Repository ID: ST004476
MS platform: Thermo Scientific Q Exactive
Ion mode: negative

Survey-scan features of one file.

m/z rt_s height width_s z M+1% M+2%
393.278 174 5.1e5 5 1 24 31
365.246 174 1.8e6 5 1 20 32
140.976 176 2.2e6 7 - - -
144.970 176 7.2e5 7 - - -
142.973 176 2.2e6 6 - - -
70.946 176 1.9e6 8 - - -
197.973 176 1.4e6 6 - - -
87.973 176 9.2e5 6 - - -
303.980 176 5.3e5 6 - - -
195.976 176 2.7e6 6 - - -
89.970 176 6.5e5 7 - - -
462.989 176 6.5e5 6 1 17 67
248.979 176 6.3e5 6 - - -
193.979 177 2.0e6 6 - - -
72.943 177 1.5e6 9 - - -
75.008 177 1.5e6 13 1 3 -
301.983 177 6.5e5 6 - - -
73.029 182 1.4e6 161 - - -
92.928 186 3.4e6 54 - - -
94.925 187 2.3e6 55 - - -
134.047 192 1.9e6 56 - - -
209.949 192 5.6e5 10 1 13 -
141.017 192 6.1e6 27 1 5 1
96.970 193 6.4e6 37 - - -
119.035 193 4.1e6 159 1 5 -
98.967 193 2.5e6 42 1 1 1
182.930 195 7.6e5 11 - - -
208.934 196 1.1e6 16 - - -
173.004 196 7.5e5 21 1 4 37
130.957 196 7.5e5 32 - - -
86.000 196 1.6e6 60 - - -
197.808 202 2.3e6 3 1 2 48
160.842 202 2.2e6 2 1 3 98
195.811 202 1.8e6 3 1 2 -
164.836 202 6.4e5 1 - - -
80.917 213 1.4e6 28 - - -
78.919 214 1.2e6 29 - - -
135.971 222 8.9e5 29 1 3 -
126.905 225 8.0e5 26 - - -
161.108 229 1.1e6 41 1 11 -
106.041 238 1.2e6 3 1 7 -
83.025 238 6.0e5 43 - - -
265.075 245 1.1e6 6 1 8 4
106.041 289 8.6e5 3 1 7 -
106.041 320 8.0e5 5 - - -
106.041 340 6.2e5 4 - - -
156.043 343 5.5e5 133 - - -
106.041 352 7.1e5 3 - - -
106.041 366 8.3e5 2 - - -
106.041 378 6.6e5 2 - - -
106.041 386 1.0e6 1 - - -
106.041 394 7.8e5 2 - - -
106.041 403 8.1e5 2 - - -
106.041 416 5.1e5 1 - - -
160.842 420 7.5e6 1 - - -
162.839 420 7.5e6 1 - - -
164.836 420 2.2e6 2 - - -
381.487 421 1.2e6 24 - - -
498.325 421 1.2e6 25 - - -
160.842 421 6.3e6 1 - - -
162.839 421 6.0e6 1 - - -
164.836 421 2.0e6 1 - - -
197.808 421 1.5e6 2 - - -
195.811 421 1.1e6 2 - - -
199.805 421 6.4e5 3 - - -
407.989 423 1.9e6 26 - - -
162.839 423 1.6e6 1 - - -
358.980 423 1.5e6 25 - - -
465.985 423 6.1e5 19 - - -
426.323 423 5.2e5 29 - - -
462.989 423 3.3e6 26 - - -
357.981 423 2.0e6 38 - - -
436.488 423 1.3e6 26 - - -
490.489 423 1.3e6 15 - - -
500.322 423 8.8e5 19 - - -
516.991 423 7.1e5 23 - - -
836.674 423 6.4e5 12 3 85 -
693.335 423 6.1e5 11 - - -
496.993 423 6.0e5 12 - - -
596.496 423 5.1e5 14 - - -
327.486 423 1.7e6 38 - - -
437.486 423 1.1e6 20 - - -
461.991 424 1.4e6 29 - - -
353.987 424 1.2e6 33 - - -
695.333 424 8.5e5 14 - - -
694.667 424 7.8e5 22 - - -
836.009 424 7.5e5 16 1 73 -
352.989 424 7.4e5 19 - - -
694.001 424 7.1e5 12 - - -
275.481 424 6.6e5 19 - - -
783.006 424 5.9e5 13 1 52 -
696.664 424 5.7e5 12 - - -
480.657 424 5.4e5 12 - - -
542.494 424 5.2e5 12 - - -
356.983 424 3.8e6 47 - - -
498.990 424 1.3e6 23 - - -
517.989 424 1.3e6 26 - - -
435.489 424 1.2e6 15 - - -
302.981 424 9.4e5 14 - - -
838.006 424 9.2e5 22 - - -
466.983 424 8.5e5 16 - - -
695.998 424 6.9e5 12 - - -
785.003 424 6.8e5 20 - - -
517.324 424 6.6e5 22 - - -
492.487 424 6.2e5 12 - - -
801.339 424 5.9e5 4 - - -
838.672 424 5.8e5 22 - - -
328.484 424 3.0e6 53 - - -
515.992 424 1.5e6 25 - - -
408.987 424 1.5e6 23 - - -
305.977 424 1.4e6 28 - - -
384.483 424 1.2e6 26 - - -
499.656 424 1.1e6 38 - - -
332.478 424 9.2e5 28 - - -
427.654 424 7.9e5 24 - - -
428.319 424 7.5e5 16 - - -
513.995 424 6.2e5 15 - - -
516.658 424 5.6e5 24 - - -
514.994 424 5.0e5 13 - - -
329.483 425 3.7e6 53 - - -
303.980 425 3.5e6 26 - - -
330.481 425 2.9e6 54 - - -
250.976 425 2.4e6 27 - - -
464.986 425 2.2e6 38 - - -
299.986 425 1.8e6 33 - - -
463.988 425 1.7e6 39 - - -
552.659 425 6.4e5 13 - - -
276.480 425 6.2e5 20 - - -
840.003 425 5.5e5 15 - - -
553.325 425 5.4e5 11 - - -
248.979 425 3.7e6 37 - - -
246.982 425 2.2e6 45 - - -
252.973 425 7.7e5 21 - - -
444.656 425 7.7e5 14 1 15 78
445.987 425 6.9e5 24 - - -
140.976 425 1.8e7 47 - - -
70.946 425 1.8e7 34 - - -
142.973 425 1.8e7 50 - - -
195.976 425 1.5e7 57 - - -
193.979 425 1.2e7 50 - - -
89.970 425 7.6e6 34 - - -
197.973 425 7.4e6 57 - - -
144.970 425 5.9e6 47 - - -
123.949 425 4.0e6 27 - - -
74.940 425 3.0e6 23 - - -
108.920 425 2.3e6 34 - - -
199.970 425 1.6e6 50 - - -
127.943 425 1.4e6 19 - - -
91.967 425 1.3e6 35 - - -
428.985 425 5.8e5 18 - - -
72.943 425 1.5e7 27 - - -
87.973 425 1.1e7 35 - - -
301.983 425 4.2e6 36 - - -
125.946 425 4.0e6 34 - - -
409.986 425 2.8e6 21 - - -
106.923 425 2.3e6 35 - - -
460.992 425 2.0e6 33 - - -
382.486 426 1.6e6 25 - - -
383.485 426 1.5e6 30 - - -
411.983 426 1.4e6 26 - - -
410.985 426 1.3e6 20 - - -
491.488 426 9.2e5 26 - - -
434.491 426 8.1e5 23 - - -
438.485 426 7.7e5 17 - - -
445.322 426 7.5e5 22 - - -
110.917 426 7.5e5 25 - - -
426.988 426 7.1e5 35 - - -
500.988 426 5.9e5 24 - - -
487.494 426 5.8e5 22 - - -
481.988 426 5.3e5 8 - - -
783.671 426 5.2e5 20 - - -
331.480 426 1.7e6 46 - - -
489.491 426 1.3e6 34 - - -
488.492 426 1.1e6 33 - - -
497.659 426 9.7e5 14 - - -
146.967 426 6.5e5 40 - - -
385.482 426 6.3e5 26 - - -
784.337 426 6.1e5 15 1 24 -
481.323 426 6.0e5 15 - - -
380.489 426 5.6e5 16 - - -
551.994 426 5.1e5 23 - - -
354.986 426 3.5e6 47 - - -
355.984 427 3.2e6 59 - - -
92.928 433 3.3e6 24 - - -
94.925 434 2.3e6 24 - - -
116.973 435 8.4e5 18 - - -
106.041 437 8.5e5 6 1 5 -
182.930 438 3.5e6 5 1 13 45
224.067 438 8.8e5 7 1 10 -
96.970 438 4.0e6 16 1 2 38
134.895 438 2.6e6 15 - - -
119.947 438 1.0e6 32 1 2 35
136.892 438 7.9e5 16 - - -
160.842 439 3.7e6 9 1 2 94
199.805 439 2.2e6 11 - - -
164.836 439 1.1e6 9 - - -
197.808 439 4.8e6 11 - - -
195.811 439 3.8e6 11 - - -
211.946 440 1.9e6 7 - - -
210.950 440 1.7e6 8 1 15 2
209.949 441 1.4e7 8 - - -
255.233 441 5.1e5 343 - - -
143.108 441 6.1e5 385 - - -
121.029 442 2.1e6 602 - - -
73.029 442 1.4e6 95 - - -
87.045 442 8.0e5 161 - - -
187.861 443 6.3e5 12 - - -
101.061 444 9.0e5 347 - - -
115.076 445 7.9e5 355 - - -
157.123 445 8.1e5 366 - - -
119.017 451 1.1e6 129 - - -
146.966 470 5.0e6 388 - - -
141.017 526 2.3e7 189 - - -
94.981 538 3.0e6 54 - - -
116.929 538 7.4e5 11 - - -
134.895 540 1.5e6 11 - - -
112.986 542 1.1e6 566 - - -
123.989 612 7.0e5 268 - - -
105.989 615 4.3e6 442 - - -
201.025 620 1.6e6 45 1 11 2
142.020 622 1.0e6 189 1 2 -
217.003 622 1.5e6 43 - - -
306.040 630 7.1e5 6 1 11 4
165.019 637 5.8e5 7 1 10 -
106.041 650 5.8e5 65 1 6 -
86.000 725 2.5e6 103 - - -
103.004 751 7.3e5 22 - - -
136.892 769 8.7e5 5 - - -
134.895 769 2.7e6 5 - - -
96.960 796 4.6e6 8 - - -
134.047 799 3.3e6 125 1 5 -
75.008 799 1.0e6 321 - - -
201.025 806 7.8e5 74 1 3 -
116.929 821 6.5e6 12 - - -
194.906 821 2.1e6 12 - - -
99.006 821 1.5e6 209 - - -
117.929 821 7.8e5 12 1 8 -
191.020 828 1.2e6 19 - - -
505.988 828 7.4e5 18 1 10 3
194.900 830 5.0e5 30 - - -
196.895 832 9.7e6 28 - - -
197.895 832 1.2e6 26 1 11 -
178.884 832 8.1e5 26 - - -
119.035 833 9.9e6 644 1 4 -
96.970 835 1.9e8 19 1 0 1
78.959 835 3.3e7 19 1 0 1
194.946 835 3.2e7 14 1 0 2
176.936 835 1.3e7 14 1 0 1
292.923 835 9.7e6 16 1 0 3
390.900 835 2.8e6 14 - - -
156.991 835 2.0e6 25 - - -
314.905 835 1.0e6 25 - - -
488.877 835 9.7e5 16 - - -
412.882 835 7.4e5 36 - - -
178.972 837 3.2e6 28 1 2 2
216.928 837 2.5e6 19 - - -
174.947 837 1.8e6 124 - - -
158.925 837 8.6e5 14 - - -
159.965 839 8.4e5 161 - - -
512.822 840 5.2e5 19 - - -
96.940 842 1.3e6 9 - - -
96.940 851 7.6e5 9 - - -
106.041 869 7.6e5 15 - - -
119.017 910 1.9e6 183 - - -
194.906 927 9.4e5 75 - - -
96.961 954 5.9e5 57 - - -
292.923 961 1.2e6 40 - - -
254.913 981 9.2e5 143 - - -
94.981 993 6.9e6 171 - - -
232.902 993 5.9e5 11 - - -
160.949 994 6.2e5 9 1 4 9
114.980 995 1.7e6 10 1 2 8
254.968 996 8.7e5 9 1 8 13
157.053 996 5.1e5 6 - - -
158.970 997 2.8e6 10 - - -
106.041 997 9.4e5 7 1 5 -
137.996 997 9.1e5 10 - - -
192.957 997 7.1e5 9 - - -
220.887 998 6.9e5 6 - - -
100.986 998 6.3e5 2 - - -
89.024 998 1.9e6 576 - - -
115.040 998 8.7e5 596 - - -
156.991 999 6.3e7 12 1 5 7
278.929 999 1.1e6 7 1 7 -
216.928 999 7.4e5 8 - - -
236.918 999 6.5e5 6 - - -
141.070 999 8.8e5 4 - - -
100.986 999 9.1e5 2 - - -
276.949 1000 9.8e5 8 1 6 -
178.934 1000 6.1e5 5 - - -
204.913 1001 9.7e5 6 - - -
360.932 1001 6.7e5 7 - - -
294.960 1001 5.3e5 8 - - -
244.905 1001 5.2e5 4 - - -
196.983 1001 2.4e6 9 - - -
240.973 1001 7.4e5 8 - - -
336.971 1001 5.4e5 8 - - -
262.955 1001 4.2e6 8 1 6 8
220.944 1001 2.2e6 7 1 6 7
100.986 1001 1.1e6 4 - - -
144.975 1002 8.8e5 12 - - -
141.069 1002 2.4e6 2 1 4 -
228.931 1002 5.3e5 7 - - -
140.963 1002 3.5e6 2 - - -
302.947 1002 1.3e6 7 1 6 -
298.931 1002 1.2e6 8 - - -
188.939 1002 7.0e5 7 - - -
73.029 1002 6.5e5 2 - - -
368.919 1002 6.9e5 7 - - -
176.983 1003 2.2e6 14 - - -
106.041 1003 1.4e6 2 - - -
286.916 1003 9.0e5 6 - - -
178.972 1003 7.8e6 27 - - -
238.994 1003 6.5e6 14 - - -
344.958 1003 2.8e6 9 1 9 -
162.960 1003 1.4e6 7 - - -
200.954 1003 1.1e6 14 - - -
75.008 1003 8.1e5 2 - - -
157.123 1003 7.3e5 26 - - -
73.029 1003 6.4e5 1 - - -
310.935 1003 5.7e5 8 - - -
83.025 1003 5.6e5 2 - - -
376.963 1003 5.1e5 7 - - -
204.970 1004 4.9e6 10 1 4 -
278.986 1004 3.6e6 12 - - -
270.942 1004 1.6e6 9 1 3 -
384.950 1004 9.2e5 9 - - -
380.935 1004 6.1e5 9 - - -
240.947 1004 5.6e5 7 - - -
146.966 1004 5.2e6 4 - - -
116.973 1004 7.8e5 6 - - -
162.940 1005 7.2e5 4 - - -
101.981 1005 7.1e5 4 - - -
426.961 1005 2.0e6 11 - - -
105.989 1005 1.2e6 6 - - -
172.958 1005 5.7e5 5 - - -
466.953 1005 6.5e5 10 - - -
352.945 1006 1.6e6 11 1 10 -
258.987 1006 8.2e5 15 - - -
286.973 1006 3.8e6 13 1 6 -
122.022 1006 1.7e6 50 - - -
140.962 1007 5.7e6 5 - - -
360.989 1008 3.2e6 16 1 10 -
89.024 1008 1.4e6 4 - - -
322.000 1008 6.0e5 26 - - -
304.939 1008 5.9e5 13 - - -
78.959 1008 1.8e6 2 - - -
442.992 1008 1.7e6 21 1 13 -
434.948 1008 1.3e6 14 - - -
141.067 1008 7.3e5 3 - - -
494.969 1008 7.6e5 13 - - -
368.976 1009 3.5e6 20 - - -
508.964 1009 1.3e6 14 - - -
247.984 1009 8.6e5 17 - - -
328.984 1009 1.2e7 40 - - -
260.975 1009 3.9e6 52 - - -
224.999 1009 1.6e6 45 - - -
516.951 1009 1.2e6 13 - - -
524.995 1009 6.6e5 12 - - -
142.996 1010 6.5e6 12 - - -
78.959 1010 1.7e6 3 - - -
99.006 1010 2.6e7 56 - - -
119.017 1010 7.6e6 9 1 5 5
143.991 1010 4.5e6 14 - - -
73.029 1010 6.9e5 6 - - -
166.983 1010 8.7e5 9 - - -
386.942 1010 8.3e5 13 - - -
468.945 1010 6.1e5 24 - - -
638.947 1010 5.7e5 6 - - -
590.967 1011 1.2e6 20 1 16 -
82.003 1011 5.3e5 6 - - -
181.009 1011 3.6e7 47 - - -
179.038 1011 7.9e6 16 1 5 4
142.012 1011 9.7e5 22 - - -
224.015 1011 6.8e5 29 - - -
197.048 1012 7.4e5 10 - - -
89.024 1012 1.4e6 26 - - -
82.003 1013 5.8e5 4 - - -
140.962 1013 8.0e6 3 - - -
532.982 1013 2.3e6 35 - - -
106.041 1013 1.5e6 2 - - -
524.967 1013 5.2e5 11 - - -
142.996 1014 6.1e6 4 - - -
223.125 1014 1.3e6 8 - - -
463.969 1014 7.8e5 8 - - -
576.972 1015 9.8e5 22 - - -
282.957 1015 4.0e6 43 - - -
329.987 1015 9.6e5 32 - - -
390.000 1015 5.7e5 8 - - -
471.985 1016 6.1e5 3 - - -
180.088 1016 1.7e6 77 - - -
305.199 1016 6.5e5 6 - - -
78.959 1016 1.1e6 2 - - -
404.003 1017 6.0e5 27 - - -
598.954 1017 1.3e6 25 - - -
106.041 1018 1.1e6 3 - - -
127.001 1018 4.9e6 38 - - -
116.973 1018 8.6e5 35 - - -
82.003 1018 6.5e5 4 - - -
142.996 1019 5.4e6 2 - - -
